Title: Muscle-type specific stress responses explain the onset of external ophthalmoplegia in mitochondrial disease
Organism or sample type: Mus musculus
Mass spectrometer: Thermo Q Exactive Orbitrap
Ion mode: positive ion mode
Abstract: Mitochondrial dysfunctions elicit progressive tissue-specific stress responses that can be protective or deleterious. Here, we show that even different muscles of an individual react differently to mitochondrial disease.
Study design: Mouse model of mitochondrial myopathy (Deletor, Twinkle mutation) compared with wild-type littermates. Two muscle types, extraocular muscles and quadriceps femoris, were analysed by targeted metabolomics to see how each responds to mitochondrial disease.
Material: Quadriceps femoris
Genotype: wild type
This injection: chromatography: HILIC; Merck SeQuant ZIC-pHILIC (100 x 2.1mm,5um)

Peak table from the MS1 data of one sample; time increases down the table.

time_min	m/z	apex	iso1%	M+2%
2.46	120.081	3.5e5	-	-
2.46	326.207	3.5e5	-	-
2.46	146.063	3.5e5	-	-
2.46	169.097	3.2e5	-	-
2.46	143.070	3.2e5	-	-
2.46	273.170	3.0e5	-	-
2.46	164.071	2.9e5	-	-
2.46	184.097	2.7e5	-	-
2.46	341.181	2.6e5	-	-
2.46	218.102	2.5e5	-	-
2.46	283.166	2.4e5	-	-
2.46	217.118	2.3e5	-	-
2.48	144.066	1.9e6	-	-
2.48	227.175	1.7e6	-	-
2.48	174.058	7.9e5	-	-
2.48	401.114	7.1e5	-	-
2.48	239.106	4.6e5	-	-
2.48	198.112	4.3e5	-	-
2.48	129.091	4.0e5	-	-
2.48	277.129	3.5e5	-	-
2.48	133.032	3.4e5	-	-
2.48	465.234	3.3e5	-	-
2.48	281.149	3.0e5	-	-
2.48	174.091	2.5e5	-	-
2.48	302.171	2.5e5	-	-
2.48	180.066	1.7e5	-	-
2.50	189.123	7.6e5	-	-
2.50	269.161	7.1e5	-	-
2.50	70.065	3.4e5	-	-
2.50	260.160	3.0e5	-	-
2.50	158.081	2.7e5	-	-
2.50	251.149	2.2e5	-	-
2.50	156.081	1.9e5	-	-
2.52	209.102	1.0e6	-	-
2.52	176.038	8.8e5	-	-
2.52	226.128	3.5e5	-	-
2.52	219.134	3.2e5	-	-
2.52	115.095	2.9e5	-	-
2.52	144.081	2.1e5	-	-
2.52	340.348	1.2e5	-	-
2.54	166.053	1.6e5	-	-
2.56	58.065	2.0e5	-	-
2.56	140.071	1.6e5	-	-
2.56	372.187	1.4e5	-	-
2.56	157.076	1.3e5	-	-
2.56	247.111	1.3e5	-	-
2.56	247.129	1.3e5	-	-
2.56	315.158	1.1e5	-	-
2.56	257.185	8.7e4	-	-
2.56	159.113	7.9e4	-	-
2.58	283.140	1.7e6	15	-
2.58	148.043	1.3e6	-	-
2.58	124.076	1.2e6	10	-
2.58	74.060	5.8e5	-	-
2.58	82.065	2.9e5	-	-
2.58	138.055	2.0e5	-	-
2.58	137.071	1.3e5	-	-
2.58	130.065	1.1e5	-	-
2.60	102.091	4.9e5	-	-
2.60	119.090	2.4e5	-	-
2.60	219.209	2.0e5	-	-
2.60	160.076	1.9e5	-	-
2.60	167.154	1.5e5	-	-
2.60	212.084	1.3e5	-	-
2.60	127.087	1.3e5	-	-
2.60	93.055	9.2e4	-	-
2.60	248.249	8.5e4	-	-
2.60	217.143	8.0e4	-	-
2.62	383.399	2.8e5	-	-
2.62	210.196	1.8e5	-	-
2.62	162.112	1.2e5	-	-
2.62	196.154	1.0e5	-	-
2.62	243.088	1.0e5	-	-
2.62	274.165	9.7e4	-	-
2.64	184.170	2.0e6	12	-
2.64	69.070	1.7e6	4	-
2.64	71.049	1.2e5	-	-
2.64	223.117	1.2e5	-	-
2.64	158.165	1.1e5	-	-
2.66	221.170	2.0e6	-	-
2.66	213.098	1.3e6	10	8
2.66	218.222	3.8e5	-	-
2.66	219.209	2.7e5	-	-
2.66	181.017	2.1e5	-	-
2.66	254.115	1.8e5	-	-
2.66	216.067	1.3e5	-	-
2.66	122.060	1.2e5	-	-
2.66	161.071	1.1e5	-	-
2.66	199.108	1.1e5	-	-
2.66	218.125	9.7e4	-	-
2.66	168.069	8.3e4	-	-
2.68	298.097	1.6e6	11	6
2.68	214.091	9.0e5	-	-
2.68	223.056	6.7e5	-	-
2.68	200.201	2.7e5	-	-
2.68	136.062	1.9e5	-	-
2.68	110.096	1.7e5	-	-
2.68	329.005	1.5e5	-	-
2.68	255.065	1.5e5	-	-
2.70	295.140	3.1e5	-	-
2.70	181.018	2.4e5	-	-
2.70	231.080	2.3e5	-	-
2.70	322.141	2.0e5	-	-
2.70	132.077	1.9e5	-	-
2.70	257.153	1.6e5	-	-
2.70	146.027	1.2e5	-	-
2.70	239.079	1.1e5	-	-
2.70	164.067	1.1e5	-	-
2.70	151.087	9.4e4	-	-
2.70	311.127	8.2e4	-	-
2.70	156.065	7.9e4	-	-
2.70	192.138	7.8e4	-	-
2.70	147.066	7.8e4	-	-
2.72	133.076	2.7e5	-	-
2.72	181.033	1.9e5	-	-
2.74	86.060	4.1e5	-	-
2.74	131.070	3.7e5	-	-
2.74	181.019	2.4e5	-	-
2.74	198.062	1.0e5	-	-
2.74	114.055	1.0e5	-	-
2.76	110.060	8.6e5	-	-
2.76	193.095	1.6e5	-	-
2.78	224.128	1.9e6	16	-
2.78	234.077	1.7e6	8	6
2.78	74.060	5.9e5	-	-
2.78	139.123	5.0e5	11	-
2.78	203.223	4.0e5	-	-
2.78	146.060	2.8e5	-	-
2.78	123.040	2.6e5	-	-
2.78	255.145	2.5e5	-	-
2.78	182.165	2.3e5	-	-
2.78	143.082	2.1e5	-	-
2.78	199.037	2.0e5	-	-
2.78	250.051	1.8e5	-	-
2.78	200.057	1.7e5	-	-
2.78	184.181	1.6e5	-	-
2.78	137.046	1.6e5	-	-
2.78	161.092	1.5e5	-	-
2.78	132.066	1.3e5	-	-
2.78	167.082	1.3e5	-	-
2.78	198.044	1.2e5	-	-
2.78	199.181	9.5e4	-	-
2.78	284.089	9.2e4	-	-
2.78	235.119	8.1e4	-	-
2.78	159.065	7.7e4	-	-
2.80	207.134	3.2e5	-	-
2.80	139.050	1.5e5	-	-
2.80	166.107	1.4e5	-	-
2.84	242.100	1.1e6	10	-
2.84	202.107	8.0e5	-	-
2.84	184.097	4.4e5	-	-
2.84	269.124	1.3e5	-	-
2.86	144.982	2.3e5	-	-
2.86	265.176	1.4e5	-	-
2.86	249.144	1.3e5	-	-
2.88	114.066	1.9e6	-	-
2.88	59.061	8.9e5	-	-
2.88	61.040	6.6e5	-	-
2.88	90.055	6.5e5	-	-
2.88	72.081	5.2e5	-	-
2.88	64.016	5.1e5	-	-
2.88	113.107	4.5e5	-	-
2.88	115.123	3.0e5	-	-
2.88	62.982	2.2e5	-	-
2.88	111.092	1.8e5	-	-
2.88	90.091	1.6e5	-	-
2.88	99.092	1.6e5	-	-
2.88	100.112	1.2e5	-	-
2.88	264.082	1.1e5	-	-
2.88	113.071	1.1e5	-	-
2.88	112.087	9.6e4	-	-
2.88	99.055	8.6e4	-	-
2.90	146.980	1.4e5	-	-
2.90	203.111	7.9e4	-	-
2.91	253.155	1.4e5	-	-
2.93	123.050	5.1e5	-	-
2.93	256.059	1.1e5	-	-
2.95	234.918	7.8e4	-	-
2.97	82.053	2.0e6	-	-
2.97	96.044	1.3e6	7	-
2.97	136.022	3.4e5	-	-
2.97	89.071	2.5e5	-	-
2.99	218.223	2.6e5	-	-
2.99	123.018	2.4e5	-	-
2.99	123.041	2.1e5	-	-
2.99	212.033	1.7e5	-	-
2.99	168.946	1.4e5	-	-
2.99	58.065	1.1e5	-	-
2.99	181.122	9.2e4	-	-
2.99	252.025	7.8e4	-	-
3.01	123.048	2.3e5	-	-
3.01	106.029	1.0e5	-	-
3.01	78.034	7.9e4	-	-
3.03	128.954	6.3e5	-	-
3.03	218.203	3.4e5	-	-
3.07	123.051	8.3e5	-	-
3.07	327.008	1.5e5	-	-
3.09	148.097	1.5e6	-	-
3.15	82.053	2.1e6	-	-
3.15	104.071	2.1e6	-	-
